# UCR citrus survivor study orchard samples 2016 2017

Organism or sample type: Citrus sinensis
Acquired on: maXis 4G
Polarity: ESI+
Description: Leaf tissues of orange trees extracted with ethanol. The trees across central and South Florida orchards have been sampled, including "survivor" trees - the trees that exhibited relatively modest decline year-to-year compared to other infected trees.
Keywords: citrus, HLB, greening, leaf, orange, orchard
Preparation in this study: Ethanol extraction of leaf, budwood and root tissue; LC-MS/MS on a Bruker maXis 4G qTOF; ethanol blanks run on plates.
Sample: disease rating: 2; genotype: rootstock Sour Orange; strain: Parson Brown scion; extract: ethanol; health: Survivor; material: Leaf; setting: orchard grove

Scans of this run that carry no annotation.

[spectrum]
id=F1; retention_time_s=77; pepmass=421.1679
m/z|Height
86.0941|7
95.0826|7
105.0305|8
106.0277|7
136.0829|11
137.0566|24
157.0857|7
160.0730|13
177.0585|7
213.0843|8
249.0437|8
287.0685|10
295.0827|9
404.1580|7
419.1118|14
419.1531|14
419.2543|8
421.1688|100

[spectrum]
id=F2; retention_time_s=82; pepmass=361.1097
m/z|Height
97.0268|6
105.0322|20
127.0368|10
147.0401|6
163.0723|6
198.0907|6
203.0737|6
267.0405|9
292.0317|5
300.1382|7
310.0467|8
317.1155|17
318.1229|5
342.1504|5
351.1055|6
359.0695|10
359.1784|10
361.1101|100

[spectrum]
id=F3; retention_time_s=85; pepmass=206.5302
m/z|Height
83.0566|26
85.0649|26
86.9778|15
105.0324|66
106.0384|36
124.9900|21
147.1180|15
150.9936|18
151.9859|18
152.0723|23
161.0611|14
172.0643|17
178.0492|100
178.1322|28
179.0498|17
188.0694|21
189.1353|16
193.0015|23

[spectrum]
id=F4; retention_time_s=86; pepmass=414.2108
m/z|Height
83.0473|2
99.0461|2
101.0581|2
109.0269|3
121.0633|29
122.0680|3
127.0380|3
136.0605|11
145.0267|2
145.0495|2
152.1053|24
174.0747|5
175.0611|2
177.0550|6
227.0901|4
396.2028|6
412.1447|7
414.2110|100

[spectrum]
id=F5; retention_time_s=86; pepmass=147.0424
m/z|Height
78.9982|5
90.0405|5
91.0534|6
117.0331|10
119.0457|8
128.0731|4
147.0440|100

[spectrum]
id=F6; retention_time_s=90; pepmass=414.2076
m/z|Height
83.0460|5
101.0605|6
112.0739|6
127.0387|8
130.0850|13
136.0609|18
145.0277|15
162.0394|14
174.0737|27
177.0533|100
178.0569|11
245.1023|23
246.1018|6
263.1130|18
281.0973|44
396.2051|6
397.1739|13
414.2108|71

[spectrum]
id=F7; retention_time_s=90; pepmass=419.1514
m/z|Height
107.0482|31
120.0447|9
125.0587|8
127.0386|10
139.0402|7
141.0174|9
145.0478|13
171.0663|7
175.1149|9
177.0549|44
209.0800|23
221.1146|11
227.0902|69
239.1252|28
257.1349|8
375.0893|12
417.1400|9
419.1492|100

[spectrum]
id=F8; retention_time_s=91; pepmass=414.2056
m/z|Height
119.0348|5
120.0645|7
130.0840|8
136.0600|39
149.0564|4
162.0394|41
163.0427|4
174.0768|15
177.0513|19
245.1064|6
263.1113|4
268.0968|5
281.0622|8
281.0973|100
282.0987|12
352.2089|4
396.1962|6
412.2227|4

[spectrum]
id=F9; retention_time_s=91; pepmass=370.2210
m/z|Height
105.0198|12
105.0288|13
127.0342|9
130.0842|89
145.0259|21
145.0474|11
146.0341|8
147.0410|7
149.0581|9
177.0517|92
208.0945|18
231.0517|8
308.2203|9
329.1181|11
351.0952|8
352.2066|8
368.1253|8
370.2202|100

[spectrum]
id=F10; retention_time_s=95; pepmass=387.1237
m/z|Height
117.0307|3
137.0577|2
145.0266|20
146.0300|3
147.0428|3
149.0599|5
168.0651|4
177.0530|100
178.0589|8
207.1345|5
219.0156|2
229.1544|2
301.1229|8
343.0835|2
343.1351|23
344.1421|4
385.1471|4
387.1247|93

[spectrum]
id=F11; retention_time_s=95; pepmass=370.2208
m/z|Height
99.0810|6
119.0479|8
130.0849|100
131.0897|11
145.0267|17
145.0464|6
149.0608|21
150.0570|8
163.0719|6
164.0688|7
167.0667|11
177.0525|70
178.0550|12
200.0223|7
211.0661|9
237.1091|6
249.1022|20
370.2185|98

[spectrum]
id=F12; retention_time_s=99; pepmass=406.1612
m/z|Height
85.0278|14
127.0384|11
145.0507|17
156.0862|10
157.0689|16
162.0214|16
174.0971|19
177.0553|47
207.1357|12
216.0691|19
259.1084|100
260.1140|13
295.1065|10
313.1107|16
331.1265|12
391.1498|15
404.1974|13
406.1596|82

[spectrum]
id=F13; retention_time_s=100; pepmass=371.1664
m/z|Height
106.0252|12
109.0260|7
119.0482|9
124.0378|36
127.0343|6
145.0466|8
147.0415|100
148.0470|15
177.0513|24
226.0691|6
250.0694|42
268.0801|43
310.1271|5
325.1070|5
327.1516|6
335.1351|6
369.1550|9
371.1641|91

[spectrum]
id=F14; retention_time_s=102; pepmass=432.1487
m/z|Height
120.0437|7
127.0373|24
142.0724|7
145.0256|23
145.0469|8
156.0642|18
166.0469|13
168.0668|10
177.0527|100
178.0564|18
184.0583|51
310.0892|19
328.1040|13
387.1605|18
429.2115|10
430.2054|9
430.2589|9
432.1506|74

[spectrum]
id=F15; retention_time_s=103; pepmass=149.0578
m/z|Height
81.0692|9
105.0323|9
116.0539|5
117.0258|4
121.0632|4
122.0187|7
131.0841|5
134.0358|5
135.0378|4
149.0569|100

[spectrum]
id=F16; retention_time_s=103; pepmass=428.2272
m/z|Height
128.0692|30
142.0855|12
149.0557|3
150.0759|18
167.0674|4
177.0519|7
179.0326|2
188.0910|100
189.0922|3
205.1215|4
222.1117|13
223.1256|4
295.1119|12
366.2242|4
384.1608|4
410.2157|7
426.2199|2
428.2265|81

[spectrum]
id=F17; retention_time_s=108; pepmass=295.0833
m/z|Height
87.0053|72
104.9974|29
105.0165|100
173.0617|28
175.0539|18
177.0526|55
184.1201|15
197.0467|17
204.0642|19
205.0482|19
216.0356|14
246.1194|15
255.0668|16
271.0793|19
282.0455|17
293.0944|18
293.1415|15
293.1823|17

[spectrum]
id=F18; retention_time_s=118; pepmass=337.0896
m/z|Height
147.0460|30
177.0466|17
185.0426|41
195.0225|14
217.0513|16
227.0424|16
227.0817|18
234.0407|15
266.0424|28
266.2039|24
271.1017|20
274.0895|14
295.0317|14
315.1023|30
317.0461|14
317.1079|14
335.1287|18
337.0870|100

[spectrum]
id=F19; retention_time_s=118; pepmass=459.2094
m/z|Height
93.0700|8
152.0731|17
163.0734|11
169.0938|16
179.1066|8
201.0904|10
287.0714|30
288.0830|8
289.0508|8
299.1889|8
365.1822|8
413.1840|14
415.1939|8
444.2119|8
456.2288|13
457.0998|12
457.1679|100
457.2433|20

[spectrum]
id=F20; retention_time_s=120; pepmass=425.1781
m/z|Height
85.0277|20
103.0370|14
145.0486|8
160.0406|9
160.0739|9
176.0690|7
178.0527|5
191.1180|7
203.0548|11
219.0166|7
245.1169|12
315.1208|6
381.1454|6
412.1105|5
423.0880|21
423.1591|6
423.2003|8
425.1778|100

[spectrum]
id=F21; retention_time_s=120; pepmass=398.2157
m/z|Height
112.0776|15
130.0859|22
145.0263|13
145.0514|15
161.1295|12
174.0760|42
174.1055|14
177.0538|40
185.0940|18
201.1669|13
202.0965|18
203.1026|16
217.1229|61
218.1273|24
235.1284|79
236.1313|13
315.0957|17
398.2164|100

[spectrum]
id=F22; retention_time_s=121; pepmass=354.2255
m/z|Height
79.0547|3
105.0698|3
123.0777|2
127.0358|2
130.0844|100
131.0887|4
145.0494|3
151.0769|2
175.1473|4
176.1458|2
207.0651|3
281.0504|3
321.0508|9
354.2264|63

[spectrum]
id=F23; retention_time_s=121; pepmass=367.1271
m/z|Height
91.0530|3
93.0721|2
119.0466|4
147.0420|100
148.0464|7
175.0839|9
186.0499|2
191.1432|2
203.0800|17
204.0828|3
207.0647|6
221.0894|4
322.1025|2
365.0770|11
365.1512|4
367.1253|20

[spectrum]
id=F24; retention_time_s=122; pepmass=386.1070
m/z|Height
85.0267|23
99.0434|10
120.0433|56
121.0602|13
127.0370|18
138.0547|100
145.0470|11
148.0767|9
175.0346|11
175.1115|9
177.0531|19
180.0627|10
207.0644|30
209.1508|12
223.1298|74
282.0881|16
327.0284|10
386.1047|33

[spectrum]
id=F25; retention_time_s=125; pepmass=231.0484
m/z|Height
81.0327|36
85.0250|41
91.0515|43
97.0248|74
105.0186|41
109.0275|35
127.0398|100
128.0255|22
147.0433|26
162.0237|20
171.0664|20
176.0356|23
186.0641|24
213.0389|20
222.0442|24
222.0737|28
222.2631|20
231.0498|29

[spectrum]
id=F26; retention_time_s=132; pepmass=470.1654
m/z|Height
85.0278|9
127.0346|8
136.0761|7
145.0258|10
147.1142|7
149.0972|11
177.0536|76
177.1316|7
189.1233|8
191.0819|10
207.1381|22
222.1084|100
223.1113|18
225.1500|27
385.1442|17
467.1684|15
468.1590|10
470.1661|29

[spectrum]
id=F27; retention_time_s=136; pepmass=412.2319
m/z|Height
107.0527|4
120.0733|5
128.0688|18
142.0870|6
145.0500|4
147.0432|5
149.0947|5
177.0527|4
188.0908|100
189.0545|5
189.0932|12
233.1127|4
235.1674|5
251.1678|3
325.1295|4
393.1382|6
410.1671|5
412.2312|42

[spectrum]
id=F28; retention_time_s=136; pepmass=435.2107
m/z|Height
83.0477|18
85.0280|7
97.0641|5
127.0394|8
137.0242|5
145.0490|12
148.0739|10
159.1163|6
160.0746|65
161.0771|6
167.1067|5
169.0465|12
189.1480|6
191.1152|18
219.1732|16
237.1835|14
242.1162|16
435.2126|100

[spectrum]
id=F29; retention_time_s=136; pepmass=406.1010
m/z|Height
87.0096|14
127.0402|19
145.0477|15
153.0169|13
173.9964|8
219.0185|13
231.0509|10
237.0263|11
248.1261|8
325.0807|10
327.1047|10
333.0629|16
377.0520|14
383.1631|10
395.0638|15
402.0160|9
404.1662|10
406.0999|100

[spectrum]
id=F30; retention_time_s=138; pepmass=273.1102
m/z|Height
96.0501|19
125.9951|18
152.0600|48
153.0698|31
169.1297|21
181.0664|26
191.0230|19
195.0659|18
202.0852|20
203.0898|21
209.0617|27
224.7655|19
238.2800|18
241.0865|31
243.0891|20
251.0697|31
256.1340|19
273.1111|100

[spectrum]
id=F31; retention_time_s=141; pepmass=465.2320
m/z|Height
93.0687|13
107.0873|13
119.0849|10
121.0993|57
147.0817|11
149.0961|45
158.0756|9
162.0549|23
163.0380|12
163.0735|11
167.1034|41
191.0789|11
197.1267|8
284.1614|9
293.1349|20
311.1479|100
312.1483|10
463.1716|23

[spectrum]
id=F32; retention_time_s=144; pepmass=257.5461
m/z|Height
85.0275|51
105.0296|34
112.9907|43
116.9852|56
121.0619|33
127.0453|37
146.1255|32
147.0025|35
159.0262|50
217.0453|100
218.0233|32
219.0195|40
227.0722|94
229.0481|62
234.9532|54
243.0156|44
244.9888|49
254.0414|44

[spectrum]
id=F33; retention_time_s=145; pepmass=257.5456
m/z|Height
95.0484|41
110.9754|33
134.9984|48
139.0042|34
149.1293|34
151.0432|51
173.0075|46
182.9971|33
188.0718|36
191.0257|52
205.0522|100
217.0485|53
220.1634|34
227.0733|44
228.0871|37
229.0562|40
248.1161|41
255.0270|37

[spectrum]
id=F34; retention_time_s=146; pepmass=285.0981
m/z|Height
85.0285|7
112.9914|8
119.0830|7
153.0513|8
162.0249|13
200.0751|9
207.0719|7
224.0660|13
233.0786|16
242.0795|100
251.0793|23
262.1087|9
263.0718|18
273.0764|13
276.0898|7
281.0688|10
281.1004|7
285.1022|77

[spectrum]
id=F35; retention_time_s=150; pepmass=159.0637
m/z|Height
105.0690|6
106.9901|16
115.0427|5
116.9874|6
117.0152|13
117.0547|10
125.0029|7
141.0817|6
146.1598|8
159.0619|100

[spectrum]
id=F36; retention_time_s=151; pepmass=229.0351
m/z|Height
81.0331|43
85.0246|35
97.0281|62
105.0194|35
109.0709|27
127.0361|100
130.1216|24
133.0786|29
147.0381|40
156.0174|24
159.0426|49
175.0383|95
185.0583|29
187.0417|68
194.9722|26
202.1275|26
213.0559|34
214.0588|62

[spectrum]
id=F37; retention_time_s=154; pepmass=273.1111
m/z|Height
116.9820|14
121.0643|15
149.0562|13
153.0759|21
181.0537|17
190.9833|13
195.9895|12
201.0535|13
203.1686|13
237.0207|17
240.0798|16
241.0922|16
245.0018|14
256.1262|21
260.0432|46
261.0088|17
269.0486|100
273.1095|61

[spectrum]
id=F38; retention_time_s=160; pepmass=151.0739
m/z|Height
79.0532|6
81.0670|4
93.0672|3
95.0484|3
95.0850|16
105.0439|4
105.0682|30
106.0356|2
106.0702|3
107.0443|4
123.0758|8
129.9809|3
131.9987|3
133.0649|25
134.0587|12
140.0125|3
151.0727|100

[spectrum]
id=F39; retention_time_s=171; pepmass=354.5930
m/z|Height
98.9749|17
140.9827|16
153.0117|16
161.0113|22
163.1473|13
170.9940|12
215.0295|13
223.0941|18
236.0401|15
236.9996|13
258.0571|14
286.0500|26
301.0656|100
303.0822|28
333.0654|46
334.0765|19
342.0811|29
343.0805|16

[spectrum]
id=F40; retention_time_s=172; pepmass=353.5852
m/z|Height
75.0437|29
117.0273|26
211.0655|26
238.0321|28
258.0514|44
261.3229|26
274.0303|26
286.0437|56
289.0589|30
295.3191|35
297.0961|32
301.0674|100
302.0751|68
303.0713|44
317.0631|27
324.0796|36
341.0761|32
343.0811|33

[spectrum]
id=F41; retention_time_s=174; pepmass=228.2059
m/z|Height
113.0604|9
143.0825|9
153.0459|10
155.0811|12
156.1374|52
159.0172|9
167.0838|9
175.0396|57
183.1505|100
184.1519|17
187.0818|11
201.0502|18
201.0904|26
213.0504|22
214.0379|14
214.0665|11
216.0712|10
228.2083|48

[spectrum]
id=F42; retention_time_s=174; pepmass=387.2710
m/z|Height
86.0271|3
133.0641|3
137.0637|4
149.0561|3
178.1212|12
186.1248|3
197.1300|5
205.1286|100
206.1308|14
207.0616|11
223.0145|4
237.0491|3
240.8641|3
305.1320|5
346.1364|4
350.4002|4
369.1827|4
385.1527|4

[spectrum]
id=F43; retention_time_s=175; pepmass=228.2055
m/z|Height
132.0513|24
155.0877|16
156.1377|34
173.1001|15
175.0383|27
177.0108|17
183.1458|100
187.0727|21
194.0689|13
201.0622|25
211.0670|18
213.0540|50
214.0284|12
215.0917|19
217.0981|19
219.0979|41
221.0703|15
228.2086|92

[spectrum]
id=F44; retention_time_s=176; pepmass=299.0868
m/z|Height
97.0800|9
145.1024|7
161.0732|6
174.0978|10
177.0501|12
178.0468|7
190.0235|7
193.1138|8
222.0844|7
235.1689|7
236.0258|7
240.1362|7
258.0942|7
260.0984|11
263.0087|9
278.1059|7
289.1099|8
299.0859|100

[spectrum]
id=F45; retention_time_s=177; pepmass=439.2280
m/z|Height
85.0268|7
127.0337|16
135.1164|8
139.1107|8
145.0522|7
171.1367|18
199.1075|8
260.1655|8
262.1815|8
276.1128|9
308.1411|9
318.0956|7
355.1814|7
397.1900|20
436.2415|8
437.1462|9
437.2141|16
439.2282|100

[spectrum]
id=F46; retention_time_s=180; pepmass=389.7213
m/z|Height
86.0969|11
185.0978|5
207.1104|5
254.1580|13
277.1711|5
303.0846|5
306.1924|4
340.2057|8
340.7101|12
351.2105|5
354.2033|10
354.6933|6
367.0776|5
369.1450|5
375.7160|11
378.1111|7
387.2071|6
389.7189|100

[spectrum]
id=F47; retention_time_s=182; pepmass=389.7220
m/z|Height
119.0454|14
137.0942|14
151.1227|12
175.0345|23
177.0562|18
195.1190|16
215.0912|13
220.0245|10
247.1235|10
296.0599|17
303.0833|15
333.1758|17
351.1443|10
356.0841|10
369.0676|11
375.7206|19
385.1109|10
389.7185|100

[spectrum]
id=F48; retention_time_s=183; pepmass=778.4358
m/z|Height
167.1205|4
188.0528|3
207.0668|5
233.1560|4
237.1318|6
244.1010|3
253.0815|4
271.0818|4
306.1897|4
375.0200|4
462.1428|4
467.1412|5
545.1408|5
577.2943|4
751.4387|4
775.2151|3
776.2582|4
778.4334|100

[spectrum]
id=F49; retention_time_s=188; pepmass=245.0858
m/z|Height
83.0464|48
107.0877|44
109.1011|33
121.1004|34
136.0902|29
161.0091|45
161.0613|36
169.0620|37
174.0333|28
174.9689|29
178.0117|30
185.0404|33
189.0514|100
200.0489|31
217.0749|46
220.0671|33
229.0878|29
229.1422|44

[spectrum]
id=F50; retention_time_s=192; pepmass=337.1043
m/z|Height
123.1146|7
127.0401|8
147.1235|12
158.9881|9
175.0398|12
177.0828|9
193.0810|10
212.0885|8
219.0147|14
225.0603|9
237.0327|10
261.0518|9
287.0017|8
313.0519|7
315.1049|7
328.0883|8
335.1167|7
337.1009|100

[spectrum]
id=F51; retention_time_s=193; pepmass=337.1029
m/z|Height
105.0672|8
162.1169|9
173.0617|9
175.0687|9
178.1121|9
188.0668|9
207.0557|8
213.0313|9
257.0661|17
258.7925|10
271.0876|8
287.0212|11
296.9129|10
301.1188|9
303.2476|9
323.1053|9
335.1552|10
337.1000|100

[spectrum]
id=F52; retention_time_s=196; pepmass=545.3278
m/z|Height
151.0364|3
171.0813|3
177.0531|5
201.1600|3
203.0486|3
258.0472|6
286.0493|10
301.0705|66
302.0727|3
365.2607|6
366.2684|3
367.2873|3
498.4924|3
507.4933|3
543.1131|3
543.2347|3
543.3087|21
545.3282|100

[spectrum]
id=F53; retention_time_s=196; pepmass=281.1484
m/z|Height
124.1062|13
128.9857|14
156.0778|14
158.9929|15
173.0500|13
174.1157|24
192.1231|25
195.1258|16
200.1254|42
204.1352|24
227.1296|15
228.1262|17
238.9481|14
257.1424|23
265.0575|16
266.1454|23
268.1421|21
281.1500|100

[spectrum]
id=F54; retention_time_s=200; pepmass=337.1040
m/z|Height
105.0148|6
105.0324|8
130.0654|6
133.0598|6
158.9962|5
163.1519|6
175.0881|6
219.0103|6
228.0921|6
245.1144|12
278.0814|6
295.9196|5
296.1489|6
322.8188|6
327.1373|11
335.0831|6
335.2078|6
337.1026|100

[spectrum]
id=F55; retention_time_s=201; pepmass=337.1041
m/z|Height
85.0288|66
105.0653|71
124.9906|80
141.0824|80
172.0858|78
174.0333|78
175.0398|71
175.1414|76
177.9983|68
203.0775|73
237.0228|80
259.0543|78
284.1489|88
291.1365|78
295.0991|78
297.0820|78
324.1273|68
335.1402|100

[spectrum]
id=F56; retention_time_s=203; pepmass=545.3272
m/z|Height
85.0286|4
147.1158|4
159.1178|3
173.0959|3
177.0520|7
187.1131|3
203.0481|4
215.1063|4
233.1131|5
235.1716|7
251.1238|4
286.0459|3
301.0693|16
363.2433|3
498.4940|4
543.1113|5
543.3127|46
545.3277|100

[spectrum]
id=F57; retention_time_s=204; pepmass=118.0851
m/z|Height
108.0429|6
118.0849|100

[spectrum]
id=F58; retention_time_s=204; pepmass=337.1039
m/z|Height
127.0388|6
147.0315|7
148.1015|8
149.0590|7
174.0136|7
177.0535|16
184.0543|6
196.1776|7
216.9700|8
224.2128|8
227.0922|6
254.1274|10
263.2162|7
271.0674|6
316.2607|9
317.1222|9
325.1308|8
337.1011|100

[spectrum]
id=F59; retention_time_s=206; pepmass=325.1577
m/z|Height
124.9973|17
135.1160|22
149.1008|15
158.9945|30
164.0679|15
177.1259|21
191.0160|15
197.1288|14
202.9819|14
234.1379|21
270.1485|28
287.1184|14
301.1455|30
306.1411|20
306.2505|14
307.1488|14
307.2570|18
316.1542|100

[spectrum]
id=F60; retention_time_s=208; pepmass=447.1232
m/z|Height
83.0478|29
85.0251|18
97.0294|12
129.0535|11
133.0993|8
153.0188|15
179.0349|7
287.0873|9
293.0611|9
302.0711|7
303.0910|12
326.0035|7
375.1096|8
377.0504|18
395.0676|22
398.1335|7
445.2168|8
447.1224|100
